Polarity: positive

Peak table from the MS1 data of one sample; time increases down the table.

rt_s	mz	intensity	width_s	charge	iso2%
814	671.568	1.0e1	5	-	-
815	110.517	1.7e1	5	-	-
815	149.958	1.4e1	3	-	-
815	114.013	1.3e1	3	-	-
815	124.965	1.2e1	4	-	-
815	191.001	7.1e0	3	-	-
815	156.991	1.3e1	6	-	-
816	201.000	8.0e0	6	-	-
817	110.520	1.6e1	7	-	-
817	101.510	1.6e1	6	-	-
817	139.015	1.2e1	4	-	-
818	154.973	7.2e1	7	-	-
818	286.893	1.5e1	5	-	-
818	245.881	1.5e1	4	-	-
818	110.018	8.5e1	10	-	-
818	594.637	1.1e1	3	-	-
819	113.978	2.9e1	3	-	-
819	429.325	8.1e0	3	-	-
819	241.884	4.5e1	5	-	-
819	101.013	1.2e1	6	-	-
820	111.522	8.9e1	10	-	-
820	110.021	8.5e1	5	-	-
820	113.960	2.3e1	4	-	-
820	448.394	8.1e0	7	-	-
820	110.950	7.1e0	4	-	-
821	100.010	2.7e1	4	-	-
821	130.968	1.3e1	4	-	-
822	141.954	5.3e1	3	-	-
823	101.074	4.0e1	7	-	-
823	282.919	3.0e1	7	-	-
824	112.519	5.9e1	11	-	-
824	158.967	5.0e1	11	-	-
824	142.992	3.4e1	4	-	-
824	114.014	1.6e1	8	-	-
824	102.086	7.7e0	4	-	-
824	145.958	3.8e1	5	-	-
825	224.996	3.3e1	8	-	-
826	143.963	9.0e1	17	-	-
827	141.963	8.9e1	5	-	-
828	640.634	7.1e0	5	-	-
